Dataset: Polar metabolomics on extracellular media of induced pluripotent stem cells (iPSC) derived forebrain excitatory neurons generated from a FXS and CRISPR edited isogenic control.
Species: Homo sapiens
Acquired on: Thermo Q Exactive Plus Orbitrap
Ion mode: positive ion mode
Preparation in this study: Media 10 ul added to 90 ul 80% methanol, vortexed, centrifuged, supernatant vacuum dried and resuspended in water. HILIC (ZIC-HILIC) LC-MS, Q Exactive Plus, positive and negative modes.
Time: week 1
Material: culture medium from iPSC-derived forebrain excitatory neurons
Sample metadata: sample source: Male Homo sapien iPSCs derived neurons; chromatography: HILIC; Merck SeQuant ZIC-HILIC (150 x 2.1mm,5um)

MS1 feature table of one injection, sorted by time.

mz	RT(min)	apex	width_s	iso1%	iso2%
118.083	10.81	8.1e4	36	-	-
291.640	10.81	5.4e4	164	-	-
206.025	10.81	4.4e4	12	-	-
170.129	10.81	2.8e4	53	-	-
118.092	10.83	6.9e4	34	-	-
223.945	10.83	5.1e4	10	-	-
239.923	10.83	4.3e4	7	-	-
126.103	10.83	3.5e4	38	-	-
137.082	10.83	3.5e4	82	-	-
303.902	10.83	3.3e4	10	-	-
280.162	10.83	3.0e4	39	-	-
118.099	10.83	2.9e4	9	-	-
118.094	10.83	2.8e4	10	-	-
81.070	10.83	2.3e4	15	-	-
224.979	10.86	1.4e5	9	-	-
240.957	10.86	7.8e4	9	-	-
275.175	10.86	2.5e4	20	-	-
285.181	10.86	2.3e4	15	-	-
75.100	10.88	4.2e5	7	-	-
260.001	10.88	1.1e5	25	-	-
244.024	10.88	9.4e4	25	-	-
354.026	10.88	3.3e4	25	-	-
214.082	10.88	2.6e4	16	-	-
285.200	10.88	2.2e4	19	-	-
119.093	10.88	1.7e4	9	-	-
140.082	10.91	3.7e5	25	-	-
202.997	10.91	1.6e5	25	-	-
218.975	10.91	1.4e5	26	-	-
174.076	10.91	1.1e5	19	-	-
401.869	10.91	5.2e4	16	-	-
140.068	10.91	5.1e4	35	-	-
150.027	10.91	4.3e4	82	-	-
299.930	10.91	3.4e4	19	-	-
373.322	10.91	2.8e4	25	-	-
429.278	10.91	2.7e4	6	-	-
189.123	10.91	2.7e4	67	-	-
197.129	10.91	2.4e4	53	-	-
190.097	10.91	2.4e4	13	-	-
154.053	10.91	2.2e4	32	-	-
276.964	10.93	6.5e4	18	-	-
104.104	10.93	3.0e4	10	-	-
172.146	10.93	2.2e4	25	-	-
123.081	10.93	2.2e4	16	-	-
179.118	10.93	2.2e4	22	-	-
224.134	10.93	2.0e4	10	-	-
417.846	10.95	3.7e4	18	-	-
475.836	10.95	3.5e4	15	-	-
481.903	10.95	2.5e4	6	-	-
228.196	10.95	2.3e4	15	-	-
120.081	10.98	2.2e5	12	11	-
292.942	10.98	1.2e5	16	-	-
366.909	10.98	6.2e4	13	-	-
212.087	10.98	5.0e4	25	-	-
190.071	10.98	4.7e4	12	-	-
391.958	10.98	3.3e4	9	-	-
405.913	10.98	3.1e4	16	-	-
257.932	10.98	2.9e4	10	-	-
160.097	10.98	2.8e4	96	-	-
71.069	10.98	2.2e4	20	-	-
294.975	10.98	2.2e4	10	-	-
684.203	10.98	2.1e4	12	-	-
119.049	10.98	2.0e4	13	-	-
104.071	11.00	3.9e5	10	-	-
212.106	11.00	6.2e4	32	-	-
470.881	11.00	4.8e4	13	-	-
371.864	11.00	3.7e4	13	-	-
118.074	11.00	3.2e4	19	-	-
257.149	11.00	2.8e4	55	-	-
286.238	11.00	2.5e4	28	-	-
252.977	11.00	2.5e4	7	-	-
309.964	11.00	2.3e4	16	-	-
296.097	11.00	2.3e4	9	-	-
232.118	11.00	2.1e4	19	-	-
168.069	11.03	4.2e5	111	-	-
465.926	11.03	4.8e4	12	-	-
350.932	11.03	4.0e4	10	-	-
173.165	11.03	3.5e4	68	-	-
204.995	11.03	3.4e4	16	-	-
486.858	11.03	3.3e4	10	-	-
134.081	11.03	2.9e4	39	-	-
358.233	11.03	2.7e4	29	-	-
234.149	11.03	2.4e4	28	-	-
396.913	11.05	6.0e4	15	-	-
220.916	11.05	3.5e4	15	-	-
202.108	11.05	3.3e4	31	-	-
144.934	11.05	1.9e4	15	-	-
164.082	11.05	1.7e4	9	-	-
142.939	11.08	3.2e5	23	-	-
262.888	11.08	2.2e5	20	-	-
183.965	11.08	7.8e4	22	-	-
166.014	11.08	5.1e4	19	-	-
338.924	11.08	4.5e4	19	-	-
285.963	11.08	4.5e4	19	-	-
236.985	11.08	4.4e4	23	-	-
480.792	11.08	3.7e4	12	-	-
84.064	11.08	3.0e4	22	-	-
186.149	11.08	2.9e4	90	-	-
132.056	11.08	2.1e4	23	-	-
87.045	11.08	2.0e4	22	-	-
212.165	11.08	1.7e4	22	-	-
